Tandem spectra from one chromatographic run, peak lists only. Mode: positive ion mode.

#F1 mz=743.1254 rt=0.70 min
114.0522 (7)
122.0977 (21)
185.9511 (6)
187.0772 (7)
204.0880 (5)
245.9431 (5)
303.0505 (5)
319.9415 (8)
324.9847 (5)
353.3994 (5)
365.4469 (8)
375.6536 (6)
383.7070 (6)
384.1153 (9)
413.4862 (7)
422.4667 (5)
463.0204 (6)
465.9839 (6)
469.7521 (5)
490.4071 (9)
495.3523 (6)
506.9635 (5)
510.1178 (5)
510.4848 (5)
529.9855 (7)
540.0223 (7)
569.3073 (8)
570.4205 (5)
612.9041 (5)
621.9659 (6)
622.0251 (100)
623.0233 (22)
624.0193 (7)
643.9763 (5)
644.9976 (8)
673.0329 (5)

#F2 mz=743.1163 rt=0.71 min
105.0697 (10)
122.0556 (6)
122.0958 (47)
158.0316 (5)
168.0642 (15)
217.9750 (5)
287.9475 (9)
315.0994 (6)
331.9582 (9)
366.1255 (8)
385.4612 (9)
392.0448 (8)
393.9811 (5)
415.9673 (6)
416.0768 (6)
451.3260 (9)
476.0023 (6)
484.0697 (5)
503.9234 (7)
510.7425 (5)
532.8817 (6)
537.1207 (6)
540.0115 (12)
558.0164 (17)
562.2689 (5)
590.3678 (5)
606.3069 (6)
609.8197 (7)
622.0359 (100)
623.0161 (18)
623.0599 (8)
640.0256 (6)
644.0412 (10)
644.9662 (8)
647.2549 (6)
671.5387 (7)

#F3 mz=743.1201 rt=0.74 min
105.0685 (12)
122.0963 (46)
123.0969 (6)
204.0881 (7)
413.9826 (5)
475.9909 (5)
540.0005 (6)
541.6501 (5)
622.0280 (100)
623.0349 (20)
624.0341 (4)
625.0315 (4)

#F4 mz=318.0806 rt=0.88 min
83.0889 (14)
117.9268 (8)
135.9397 (15)
138.0879 (7)
140.0671 (8)
152.0154 (9)
153.8921 (8)
153.9514 (19)
161.0950 (8)
170.0294 (16)
171.9507 (9)
172.0375 (9)
186.0186 (8)
189.9727 (15)
195.0420 (9)
203.0040 (8)
224.1301 (8)
228.0784 (8)
237.0284 (9)
253.9225 (9)
254.0344 (16)
270.0313 (12)
272.0118 (12)
272.0472 (100)
277.9893 (14)
290.0602 (46)
293.0197 (24)
294.0215 (9)
295.0681 (72)
296.0701 (14)
299.1441 (9)
300.1253 (10)
301.1332 (12)
311.0384 (17)
313.0783 (19)
318.0823 (8)

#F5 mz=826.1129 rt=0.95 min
188.0741 (18)
189.0726 (5)
205.0706 (4)
205.0941 (13)
206.0957 (5)
370.9716 (4)
393.9691 (5)
477.9960 (6)
540.0056 (7)
622.0290 (100)
623.0251 (8)
624.0402 (7)
644.0265 (10)
645.0100 (4)
722.0504 (4)

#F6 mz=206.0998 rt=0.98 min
118.0645 (10)
132.0812 (5)
144.0804 (10)
146.0603 (29)
159.0899 (7)
188.0711 (100)
189.0737 (15)

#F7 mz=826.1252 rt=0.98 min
142.8255 (4)
146.0606 (9)
147.0443 (5)
186.0780 (4)
188.0704 (25)
205.1020 (21)
206.0972 (7)
269.9440 (6)
353.1743 (5)
355.1153 (5)
403.0343 (4)
577.0529 (4)
621.9127 (5)
622.0310 (100)
623.0308 (18)
659.5234 (4)
685.6883 (4)
731.7501 (5)
747.0493 (5)
800.6932 (5)

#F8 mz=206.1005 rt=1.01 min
118.0661 (17)
132.0798 (5)
143.0718 (5)
144.0823 (13)
146.0603 (37)
147.0628 (7)
159.0938 (6)
188.0352 (5)
188.0710 (100)
189.0725 (16)

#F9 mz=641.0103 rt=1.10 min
138.0601 (43)
175.1095 (41)
186.0737 (48)
203.0520 (41)
236.9287 (37)
274.9392 (50)
288.0951 (37)
291.0462 (59)
319.3148 (52)
331.0395 (41)
342.9730 (43)
348.9983 (39)
362.9943 (50)
384.4374 (41)
395.2529 (59)
425.7690 (50)
455.9289 (46)
457.9799 (48)
460.8493 (61)
482.0234 (52)
487.9768 (67)
499.1126 (59)
509.1777 (46)
532.8408 (43)
536.6649 (100)
537.8991 (46)
537.9525 (57)
541.0355 (50)
558.0118 (41)
562.4680 (48)
567.4313 (46)
586.5886 (54)
586.9031 (43)
590.7337 (70)
615.9661 (41)
622.0243 (50)

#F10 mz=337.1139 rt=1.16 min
98.9724 (36)
124.0748 (30)
130.0635 (100)
151.0605 (27)
158.9303 (27)
189.1011 (39)
191.1075 (36)
217.9791 (45)
240.1235 (27)
242.9203 (27)
247.0243 (66)
297.0563 (34)
298.1320 (28)
304.3783 (31)
309.1539 (55)
313.9893 (31)
331.2153 (73)
334.7343 (24)
335.0034 (33)
335.1699 (24)
335.2154 (25)

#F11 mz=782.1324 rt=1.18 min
144.0794 (80)
146.0903 (6)
157.0778 (7)
159.0640 (6)
161.1075 (100)
162.1127 (10)
284.9978 (5)
310.9531 (7)
331.9435 (5)
377.8944 (5)
393.2789 (9)
395.9544 (7)
445.9724 (9)
466.8015 (6)
471.7491 (6)
535.8618 (6)
538.1635 (13)
541.9478 (9)
543.8419 (6)
591.0189 (8)
594.1747 (6)
598.0571 (5)
603.3373 (6)
607.9721 (10)
609.9115 (5)
622.0222 (18)
623.5712 (7)
635.3552 (8)
644.0030 (5)
647.9626 (6)
685.1166 (5)
708.0663 (6)
712.5753 (10)
714.4890 (6)
721.4434 (7)
722.9188 (7)

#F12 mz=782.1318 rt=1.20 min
143.0765 (6)
144.0803 (65)
145.0851 (8)
161.1068 (100)
162.1118 (9)
165.1672 (8)
209.0064 (6)
244.1277 (5)
267.9351 (6)
359.1540 (5)
390.0212 (10)
395.9769 (7)
396.8466 (8)
410.8103 (5)
434.9769 (9)
443.8357 (5)
511.7471 (7)
556.7637 (8)
561.3810 (5)
584.1846 (5)
591.2263 (7)
600.0799 (5)
622.0291 (24)
622.8069 (6)
623.0104 (8)
623.0526 (6)
635.0245 (5)
635.1031 (9)
636.0386 (9)
659.0475 (6)
681.0636 (6)
684.9396 (6)
691.2727 (5)
733.6520 (5)
756.9761 (7)
772.5641 (6)

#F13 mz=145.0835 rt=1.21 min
84.9589 (74)
100.1113 (25)
103.0515 (39)
109.0300 (27)
115.0558 (22)
116.0028 (31)
117.0678 (25)
122.0242 (97)
127.0529 (31)
141.9474 (20)
143.0723 (45)
145.0847 (100)

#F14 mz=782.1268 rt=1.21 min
87.0380 (4)
138.0524 (4)
143.0748 (5)
144.0817 (100)
145.0822 (9)
161.1067 (89)
162.1098 (6)
340.0485 (4)
413.0343 (4)
529.5037 (4)
569.5226 (5)
574.0302 (4)
622.0355 (22)
637.1019 (4)
731.4889 (4)

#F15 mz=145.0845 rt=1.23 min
84.9466 (14)
84.9579 (26)
85.9623 (17)
102.9520 (20)
116.0641 (21)
117.0688 (43)
118.0376 (19)
121.1131 (13)
121.9603 (15)
122.0166 (68)
124.0117 (14)
125.9904 (18)
132.0475 (30)
143.0727 (21)
145.0824 (100)

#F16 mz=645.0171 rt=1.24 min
143.0818 (14)
176.9627 (21)
287.9537 (15)
347.0619 (11)
366.8703 (25)
393.1016 (17)
437.7985 (12)
454.5277 (10)
494.2044 (10)
498.7731 (13)
502.5907 (11)
518.1423 (13)
521.4708 (16)
534.6512 (18)
576.6581 (13)
583.4764 (12)
606.3196 (10)
621.2219 (11)
622.9965 (11)
641.4878 (14)
645.0139 (100)

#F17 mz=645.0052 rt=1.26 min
140.0720 (37)
199.1004 (34)
210.0680 (26)
266.9852 (28)
291.0664 (24)
302.8393 (35)
329.8034 (53)
342.0069 (38)
368.0766 (28)
369.1653 (26)
370.3275 (40)
396.3114 (37)
444.2027 (32)
468.1797 (28)
469.0280 (25)
479.0788 (47)
484.8767 (25)
485.2045 (29)
506.3224 (38)
514.4924 (54)
515.2059 (62)
523.4026 (34)
536.7781 (37)
545.9744 (44)
546.9411 (31)
555.0502 (31)
557.4489 (100)
583.7215 (37)
618.1476 (24)
619.9747 (28)
621.4127 (26)
622.0327 (25)
625.2409 (28)
643.1354 (26)
645.0137 (90)

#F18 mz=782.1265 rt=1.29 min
144.0791 (100)
145.0842 (12)
157.0405 (4)
161.1078 (92)
162.1066 (13)
393.9803 (6)
415.5000 (5)
434.8720 (5)
474.9194 (5)
539.9979 (5)
576.8504 (4)
622.0239 (23)
711.0424 (5)

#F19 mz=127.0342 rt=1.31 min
84.9595 (100)
97.9812 (10)
100.0523 (5)
102.9698 (26)
109.0710 (7)
120.9768 (9)

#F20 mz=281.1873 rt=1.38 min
86.0950 (10)
103.1235 (5)
122.0374 (4)
137.0245 (5)
137.0589 (38)
138.0573 (3)
162.1308 (5)
167.9452 (5)
176.0416 (5)
179.0716 (6)
227.9781 (5)
247.2438 (4)
251.1151 (4)
258.0187 (4)
264.1620 (15)
279.1924 (4)
281.1895 (100)

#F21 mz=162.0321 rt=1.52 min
97.9566 (73)
102.9611 (44)
116.0005 (46)
116.0483 (87)
119.0181 (65)
125.0161 (56)
134.0484 (54)
137.9796 (63)
144.0425 (100)
145.0533 (31)
160.0284 (48)

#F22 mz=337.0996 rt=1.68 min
81.0703 (45)
99.0419 (48)
123.0546 (45)
130.0625 (100)
130.1399 (59)
131.0013 (77)
136.0455 (55)
153.0165 (36)
177.0214 (48)
181.0140 (36)
206.0716 (45)
206.0965 (43)
207.1181 (43)
212.9047 (48)
220.0318 (52)
246.9440 (57)
255.0312 (48)
266.9110 (59)
289.1306 (59)
290.0896 (39)
303.7461 (57)
312.0676 (89)
312.9001 (52)
315.1446 (55)
316.1078 (48)
331.2247 (41)
333.1711 (84)
335.1695 (52)

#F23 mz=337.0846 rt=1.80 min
76.9675 (26)
121.0869 (100)
127.0072 (30)
130.0633 (36)
139.1253 (29)
162.0806 (30)
186.9318 (39)
202.0918 (30)
205.0963 (24)
219.1455 (29)
219.9985 (42)
228.0011 (29)
243.0321 (50)
255.0701 (42)
255.1252 (38)
259.0756 (29)
261.0261 (48)
270.8954 (29)
275.9456 (27)
281.1172 (27)
290.0540 (44)
291.1409 (33)
327.6529 (32)
335.1940 (27)

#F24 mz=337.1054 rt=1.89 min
104.1033 (4)
115.0822 (3)
120.0803 (5)
130.0684 (20)
143.0412 (4)
147.1144 (4)
175.1203 (4)
199.0111 (4)
207.0184 (6)
211.2205 (6)
212.0155 (4)
213.0642 (3)
213.1361 (3)
225.0623 (4)
228.0677 (4)
244.9298 (6)
245.0077 (3)
247.1458 (5)
248.1485 (4)
253.1188 (4)
254.9343 (5)
262.9392 (5)
262.9712 (3)
265.1202 (4)
279.1080 (6)
292.1074 (4)
309.0198 (5)
330.9286 (6)
332.1819 (3)
337.1067 (100)

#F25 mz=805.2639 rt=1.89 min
125.0241 (15)
127.0360 (9)
138.0549 (8)
169.0461 (14)
169.0694 (7)
173.0575 (10)
185.0418 (18)
205.0216 (7)
205.0723 (100)
206.0721 (8)
231.0796 (7)
259.0868 (9)
277.0906 (34)
306.0681 (8)
310.1890 (8)
331.0990 (7)
339.0035 (7)
346.9171 (7)
365.7759 (8)
366.1286 (7)
367.1171 (24)
368.1425 (7)
378.8710 (8)
388.3725 (11)
393.0656 (7)
466.6523 (8)
476.0161 (9)
561.4623 (9)
570.4920 (10)
592.6214 (10)
623.0480 (11)
644.0172 (17)
652.1444 (7)
676.9294 (8)
753.2881 (7)
755.6763 (9)

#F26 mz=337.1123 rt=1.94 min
95.0813 (40)
98.0618 (67)
109.0279 (50)
112.1114 (50)
123.0251 (100)
135.0048 (38)
161.0461 (67)
162.0900 (50)
172.0083 (60)
182.0932 (63)
204.1135 (60)
217.0214 (35)
220.0253 (40)
246.9672 (46)
250.8701 (33)
252.1884 (35)
255.1077 (46)
264.9449 (44)
265.1140 (38)
265.1418 (52)
274.9299 (63)
289.8861 (44)
292.7946 (52)
309.9007 (44)
314.9530 (35)
317.0387 (48)
335.1721 (52)
335.3739 (35)

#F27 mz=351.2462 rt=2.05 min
149.0434 (9)
157.1134 (6)
162.0596 (5)
167.0832 (8)
173.1267 (12)
179.1051 (5)
183.9530 (6)
185.0946 (7)
188.0731 (5)
201.9589 (10)
202.1784 (8)
206.1173 (100)
211.0465 (6)
212.9662 (6)
215.0586 (8)
215.9816 (9)
230.2137 (10)
231.1420 (7)
231.9275 (6)
231.9775 (6)
238.2399 (9)
263.0417 (5)
265.0650 (7)
266.9659 (6)
267.1634 (6)
282.9233 (10)
296.2314 (8)
300.9159 (8)
303.1846 (6)
303.9604 (7)
304.0854 (5)
310.9378 (5)
326.7655 (8)
332.2273 (6)
343.1871 (6)
344.1921 (7)

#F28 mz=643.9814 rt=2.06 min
149.0576 (51)
157.0074 (57)
204.0669 (55)
204.0839 (91)
213.1258 (51)
232.0023 (43)
233.0735 (51)
260.0636 (51)
292.1126 (49)
325.0319 (43)
331.9505 (49)
334.2213 (74)
338.1769 (45)
346.2156 (51)
374.4225 (49)
389.1053 (68)
401.2453 (57)
428.0105 (47)
438.4148 (49)
442.3659 (53)
459.8321 (45)
465.1050 (68)
484.2697 (43)
489.5824 (60)
515.8649 (85)
517.5966 (49)
522.4185 (53)
537.3842 (45)
544.4208 (43)
551.5946 (43)
556.7954 (49)
580.0361 (43)
594.2067 (83)
602.0276 (100)
631.1503 (57)
640.9883 (55)

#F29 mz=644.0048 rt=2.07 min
113.0603 (7)
166.0466 (7)
166.9957 (7)
170.0708 (5)
198.1250 (7)
199.0682 (6)
213.9818 (6)
248.9900 (12)
265.8886 (6)
273.1183 (5)
278.0894 (7)
278.1538 (6)
294.1543 (6)
336.3530 (8)
368.1439 (6)
377.1101 (6)
390.8049 (8)
394.0385 (7)
425.8107 (6)
430.9811 (6)
441.2981 (7)
494.2083 (6)
503.0066 (11)
504.9880 (8)
514.4066 (10)
516.0622 (10)
518.9904 (6)
553.6966 (11)
563.8785 (8)
580.6700 (10)
588.2435 (6)
603.0487 (8)
625.2247 (6)
640.9910 (7)
641.2309 (6)
644.0120 (100)

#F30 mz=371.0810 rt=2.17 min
131.0073 (10)
132.9964 (6)
139.0927 (9)
145.0410 (6)
146.0683 (9)
160.9610 (6)
169.0182 (6)
182.9918 (8)
187.0171 (8)
205.0134 (14)
213.0466 (14)
213.0856 (7)
214.1353 (5)
215.0646 (5)
223.0274 (24)
226.0327 (6)
241.0381 (100)
242.0406 (8)
245.9214 (6)
259.0510 (26)
262.0049 (6)
267.0245 (6)
283.0654 (5)
288.0515 (9)
297.9901 (7)
308.1532 (8)
324.1544 (5)
340.0013 (11)
343.0024 (6)
349.0031 (7)
350.8965 (7)
361.0129 (11)
369.0732 (6)
369.1575 (11)
369.3339 (9)
371.0856 (65)

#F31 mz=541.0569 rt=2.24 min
108.0444 (9)
116.0298 (6)
152.0272 (6)
155.9862 (6)
156.0113 (85)
156.0628 (6)
157.0181 (19)
177.0434 (6)
187.0999 (6)
211.7861 (8)
215.2209 (7)
216.0618 (6)
223.2122 (8)
240.1323 (10)
251.0080 (7)
271.0312 (100)
272.0326 (36)
273.0314 (19)
279.0468 (7)
293.0027 (6)
294.1531 (9)
298.0964 (7)
308.0224 (6)
327.9500 (6)
337.3740 (6)
353.2119 (6)
354.0824 (6)
383.8407 (6)
405.0540 (8)
447.6543 (7)
459.8961 (11)
460.1823 (9)
465.1030 (6)
497.2384 (6)
500.0209 (8)
505.0273 (7)

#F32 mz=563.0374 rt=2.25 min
145.0487 (5)
187.1068 (10)
250.0120 (6)
258.0785 (5)
261.0128 (5)
262.1451 (8)
271.9994 (5)
273.0240 (5)
277.9529 (5)
291.0933 (9)
292.2163 (7)
292.8748 (6)
292.9716 (9)
293.0135 (100)
294.0124 (13)
295.0092 (9)
296.0325 (7)
305.7057 (5)
312.0291 (8)
326.0840 (6)
331.8383 (8)
337.2092 (6)
356.0558 (7)
363.0113 (13)
395.9367 (7)
415.0444 (9)
420.4449 (6)
421.9640 (7)
438.0161 (6)
491.9716 (6)
511.1790 (6)
514.8515 (6)
519.5278 (13)
526.9839 (7)
548.2675 (6)
560.2921 (6)

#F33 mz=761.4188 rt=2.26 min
127.0840 (18)
148.0520 (13)
186.0712 (8)
195.1151 (15)
204.0922 (15)
230.1437 (8)
262.0785 (10)
274.1347 (11)
304.1693 (9)
310.1414 (8)
314.1620 (19)
314.9990 (10)
316.1741 (15)
326.0629 (11)
349.1818 (17)
369.0161 (9)
373.1731 (12)
388.8355 (11)
402.7026 (10)
448.5101 (9)
453.2299 (10)
496.8317 (9)
503.6717 (13)
527.0828 (12)
528.9685 (8)
531.9075 (10)
547.7335 (11)
550.2929 (9)
607.3608 (12)
619.4647 (13)
649.5350 (8)
666.3385 (9)
737.6536 (9)
739.9575 (14)
759.3745 (10)
761.4197 (100)

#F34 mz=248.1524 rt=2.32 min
84.0784 (4)
112.1097 (17)
119.0514 (11)
129.1359 (5)
131.0496 (6)
155.1195 (11)
176.1515 (5)
183.0781 (7)
204.2274 (5)
206.1116 (4)
210.0667 (8)
225.0922 (100)
226.0925 (22)
229.2048 (19)
230.2112 (7)
240.1417 (6)
248.1515 (86)

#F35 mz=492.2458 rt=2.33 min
110.0980 (8)
112.1116 (9)
129.1013 (8)
131.1099 (5)
136.0744 (9)
155.1179 (21)
169.1357 (6)
171.1497 (12)
211.0748 (13)
213.0876 (18)
214.0996 (7)
225.0918 (63)
226.0928 (10)
227.1137 (7)
229.1978 (9)
253.0865 (40)
263.1463 (6)
271.1026 (15)
272.1004 (7)
324.1613 (9)
341.1764 (5)
350.1753 (23)
353.1833 (8)
364.2041 (7)
369.1874 (6)
407.1867 (8)
407.2330 (6)
421.1763 (6)
421.2185 (27)
438.2467 (6)
452.2578 (42)
466.2709 (100)
467.2800 (17)
478.2697 (54)
479.2817 (8)
492.2432 (14)

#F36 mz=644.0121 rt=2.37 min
118.0834 (6)
155.0885 (9)
186.0789 (11)
202.9306 (8)
204.0776 (16)
215.1056 (6)
215.1397 (16)
225.8900 (6)
227.0196 (8)
290.0062 (7)
333.9579 (8)
356.9360 (6)
371.1399 (7)
376.9932 (6)
383.4643 (13)
395.9369 (8)
418.8174 (8)
439.5050 (6)
442.2561 (13)
449.1375 (10)
465.0369 (6)
469.4912 (6)
495.2238 (6)
507.6571 (6)
515.8823 (6)
530.9760 (9)
532.4196 (9)
579.2448 (6)
584.1949 (8)
595.6302 (7)
604.4562 (6)
617.9856 (6)
641.0095 (16)
642.2543 (8)
642.3574 (16)
644.0104 (100)

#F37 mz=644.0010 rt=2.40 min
80.9476 (5)
138.0542 (9)
205.0948 (7)
215.1348 (5)
251.0818 (6)
329.1633 (6)
343.0041 (5)
365.9446 (6)
401.3375 (7)
436.2061 (5)
443.4333 (7)
472.7465 (5)
473.9604 (5)
475.9909 (7)
478.2806 (6)
484.9793 (6)
489.9230 (5)
495.2957 (5)
498.5798 (9)
508.8963 (6)
518.2874 (5)
523.9589 (6)
538.9083 (10)
542.8751 (6)
550.2098 (5)
553.5880 (7)
554.8190 (5)
557.2455 (5)
565.7901 (10)
570.8679 (5)
579.4201 (6)
595.1043 (6)
610.0242 (7)
640.9979 (6)
642.2995 (5)
644.0065 (100)

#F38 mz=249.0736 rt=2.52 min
99.9895 (8)
112.9943 (7)
115.0532 (7)
120.0821 (10)
123.0906 (7)
127.0394 (7)
133.0369 (7)
140.0664 (5)
150.9691 (5)
155.1063 (9)
168.9260 (8)
171.1534 (6)
175.0340 (7)
177.0362 (10)
184.9182 (8)
190.1313 (8)
197.0670 (7)
206.1165 (14)
215.0135 (6)
216.9395 (14)
217.1058 (8)
225.0275 (11)
225.1024 (14)
226.9491 (6)
227.0173 (8)
227.1647 (15)
230.0800 (7)
235.0582 (11)
247.1567 (11)
249.0720 (100)

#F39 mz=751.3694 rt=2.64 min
122.9828 (9)
126.0541 (22)
138.0524 (68)
139.0600 (8)
168.0672 (50)
180.9683 (11)
181.1008 (17)
186.0770 (21)
199.1081 (9)
204.0862 (47)
234.1122 (10)
240.1344 (9)
294.1786 (9)
353.0546 (9)
366.1421 (100)
367.1403 (28)
460.0517 (11)
476.8449 (12)
480.6691 (9)
485.4124 (10)
503.6020 (9)
529.2643 (9)
530.5739 (9)
545.2927 (28)
578.4896 (8)
589.8011 (11)
601.5936 (12)
615.8399 (9)
630.6434 (9)
655.9550 (9)
658.3980 (9)
663.9264 (10)
667.7744 (11)
670.3375 (22)
698.6631 (9)
729.9449 (13)

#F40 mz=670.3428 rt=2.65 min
126.0547 (20)
127.0613 (11)
138.0577 (8)
144.0677 (13)
148.0835 (8)
164.1065 (8)
186.0731 (20)
204.0872 (100)
217.0863 (8)
230.1547 (9)
244.0466 (9)
245.7400 (9)
253.1494 (8)
262.0962 (8)
307.0330 (10)
352.9803 (13)
381.0448 (9)
399.0613 (11)
407.0600 (8)
425.3153 (8)
427.2010 (9)
446.1122 (10)
453.0759 (9)
506.2692 (8)
508.0302 (11)
522.6143 (10)
538.0749 (8)
545.3090 (9)
563.8541 (9)
580.7514 (9)
586.7452 (8)
600.7504 (13)
604.2040 (8)
613.5831 (10)
623.0940 (8)
667.9294 (8)

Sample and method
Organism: Homo sapiens
Mass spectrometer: impact
Study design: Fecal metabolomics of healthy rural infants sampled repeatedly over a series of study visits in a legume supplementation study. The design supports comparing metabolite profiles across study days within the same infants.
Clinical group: healthy
Time: day 24
Extract: ethanol-water (9:1)
Method: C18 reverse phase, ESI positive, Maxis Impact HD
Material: feces
Title: Malawi Legume Study
Tags: Stool, metabolomics
MassIVE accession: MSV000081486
